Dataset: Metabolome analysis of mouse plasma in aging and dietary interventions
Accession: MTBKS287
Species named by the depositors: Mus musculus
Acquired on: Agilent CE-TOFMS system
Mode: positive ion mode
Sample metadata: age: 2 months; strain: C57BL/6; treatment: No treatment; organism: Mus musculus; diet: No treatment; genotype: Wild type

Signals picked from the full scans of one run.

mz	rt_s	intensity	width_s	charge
192.011	10	6.7e3	5	-
64.980	12	2.5e3	7	-
65.921	12	9.9e3	7	-
66.455	14	5.4e3	7	-
66.917	16	3.4e3	7	-
67.238	19	2.9e3	4	-
68.022	20	4.1e3	15	-
457.345	21	2.7e3	5	-
151.089	22	4.2e3	21	-
311.254	23	4.9e3	29	-
66.672	23	4.4e3	6	-
66.549	24	5.0e3	4	-
67.167	24	3.4e3	7	-
97.211	24	2.6e3	13	-
165.002	26	3.6e3	7	-
297.245	26	2.6e3	17	-
66.418	28	5.8e3	4	-
66.277	30	7.5e3	5	-
165.058	31	3.7e3	4	-
151.095	32	3.7e3	4	-
67.332	32	2.8e3	5	-
93.053	34	3.9e3	7	-
68.018	35	4.1e3	9	-
66.000	36	9.0e3	7	-
107.073	36	3.8e3	28	-
165.002	37	3.7e3	12	-
457.346	38	2.7e3	6	-
116.986	39	4.4e3	55	-
151.089	39	4.3e3	15	-
67.030	39	3.4e3	10	-
65.897	41	1.0e4	3	-
66.225	41	8.5e3	7	-
162.991	43	3.8e3	13	-
135.027	44	2.6e3	17	-
107.073	45	3.9e3	53	-
66.851	45	3.7e3	4	-
64.016	45	3.5e3	9	-
297.239	46	3.0e3	15	-
66.889	47	3.6e3	7	-
97.202	47	2.9e3	6	-
67.442	47	2.6e3	5	-
192.987	48	3.4e3	5	-
64.980	48	2.8e3	5	-
83.149	48	2.7e3	21	-
93.051	51	4.1e3	17	-
68.022	51	4.1e3	17	-
66.804	51	3.6e3	5	-
66.408	52	5.8e3	5	-
107.069	52	4.0e3	7	-
151.095	52	3.8e3	12	-
66.898	53	3.6e3	4	-
425.213	55	6.7e3	25	-
68.017	56	4.0e3	5	-
67.389	56	2.5e3	3	-
66.691	56	4.2e3	7	-
153.031	58	6.2e3	54	-
165.002	60	3.3e3	14	-
83.149	60	3.0e3	9	-
425.220	61	6.9e3	23	-
67.162	62	3.7e3	3	-
66.823	62	3.7e3	9	-
66.681	64	4.2e3	6	-
67.257	64	2.7e3	7	-
66.789	65	4.0e3	4	-
385.291	65	2.6e3	63	-
87.042	66	3.2e3	65	-
425.213	66	6.9e3	7	-
85.027	66	5.3e3	367	-
93.053	66	4.2e3	7	-
267.228	66	2.6e3	7	-
66.024	67	9.3e3	7	-
64.016	68	3.5e3	15	-
97.171	72	5.6e3	66	-
93.050	74	4.0e3	12	-
135.027	74	2.6e3	23	-
165.063	75	4.9e3	68	-
68.024	75	4.0e3	7	-
67.025	76	3.3e3	9	-
67.002	76	3.2e3	7	-
162.990	76	3.9e3	5	-
68.997	77	6.1e3	104	-
97.173	78	3.9e3	17	-
66.296	79	7.3e3	9	-
55.037	81	1.1e4	9	-
425.213	81	6.6e3	13	-
162.995	81	3.1e3	5	-
66.324	82	6.9e3	4	-
68.022	83	4.1e3	6	-
65.925	84	9.9e3	5	-
67.252	84	2.9e3	7	-
66.530	84	5.3e3	6	-
66.804	86	3.9e3	8	-
425.220	87	6.7e3	25	-
66.399	87	5.9e3	7	-
162.991	87	3.4e3	8	-
297.239	88	2.9e3	25	1
66.653	89	4.4e3	9	-
457.353	90	3.2e3	111	-
83.149	92	2.6e3	27	-
66.465	92	5.6e3	8	-
64.016	92	3.4e3	23	-
66.206	93	9.2e3	3	-
66.282	94	7.2e3	5	-
369.301	94	4.8e3	123	-
66.917	96	3.5e3	5	-
66.545	96	4.9e3	4	-
162.995	96	3.4e3	11	-
297.245	98	2.6e3	7	-
66.813	99	3.6e3	5	-
67.313	100	2.6e3	9	-
65.897	100	1.1e4	5	-
66.479	101	5.5e3	5	-
64.018	102	3.4e3	30	-
183.211	102	2.7e3	130	-
66.024	102	9.0e3	6	-
66.404	103	5.9e3	5	-
153.031	104	6.7e3	48	-
117.010	105	2.6e3	14	-
116.986	106	4.0e3	19	-
135.027	106	2.8e3	5	-
64.979	106	2.8e3	11	-
165.003	106	3.7e3	43	-
93.053	106	3.5e3	11	-
151.088	107	4.3e3	8	-
66.019	108	9.4e3	6	-
66.324	108	6.6e3	4	-
66.531	110	5.2e3	7	-
116.997	110	4.3e3	8	-
68.019	110	4.0e3	17	-
55.037	110	1.1e4	7	-
87.080	114	3.1e3	119	-
93.053	115	3.5e3	6	-
66.681	116	4.3e3	7	-
297.239	117	2.8e3	9	-
107.069	119	4.1e3	17	-
65.874	120	1.1e4	5	-
151.089	120	4.0e3	6	1
325.271	120	3.6e3	372	-
162.991	121	4.0e3	33	-
267.228	122	2.6e3	12	-
55.037	122	1.1e4	7	-
68.020	122	4.0e3	11	-
165.004	122	2.8e3	7	-
153.031	123	6.5e3	15	-
93.053	123	3.4e3	5	-
66.028	126	9.0e3	3	-
97.171	126	4.3e3	61	-
107.072	126	3.7e3	17	-
162.995	126	3.5e3	5	-
297.238	128	3.0e3	5	-
165.063	132	4.8e3	5	-
64.017	132	3.4e3	29	-
66.371	133	6.5e3	8	-
67.021	133	3.4e3	6	-
65.968	136	9.1e3	5	-
65.902	136	1.0e4	5	-
425.220	137	7.2e3	29	-
64.979	138	2.6e3	7	-
425.213	138	6.3e3	6	-
68.020	138	4.3e3	11	-
162.995	138	3.6e3	15	-
66.823	140	3.5e3	3	-
83.149	140	2.7e3	19	-
97.202	140	2.6e3	7	-
66.493	141	5.1e3	5	-
66.662	141	4.4e3	6	-
116.986	141	4.3e3	32	-
165.002	141	3.2e3	8	-
182.033	141	3.1e3	21	-
165.063	142	4.3e3	5	-
117.009	142	2.8e3	29	-
297.239	142	2.7e3	13	-
66.029	142	8.7e3	8	-
107.069	143	3.5e3	5	-
65.968	144	9.0e3	7	-
93.050	144	4.3e3	47	-
151.095	145	4.2e3	46	-
55.037	146	1.0e4	7	-
135.027	146	2.6e3	23	-
425.219	147	6.5e3	6	-
66.503	147	5.3e3	8	-
162.990	148	3.7e3	11	-
135.023	148	2.8e3	14	-
68.020	151	4.2e3	15	-
197.229	153	2.9e3	118	-
297.245	154	2.6e3	9	-
64.979	154	2.9e3	10	-
51.106	154	2.6e3	34	-
425.213	157	6.6e3	7	-
165.063	158	5.1e3	33	-
116.986	158	4.9e3	27	-
162.991	158	4.2e3	6	-
165.003	158	3.1e3	9	-
117.006	158	3.1e3	7	-
66.587	159	4.9e3	3	-
66.024	160	8.8e3	7	-
425.220	160	6.7e3	6	-
107.073	161	3.3e3	6	-
67.294	161	2.6e3	9	-
153.031	162	6.7e3	37	-
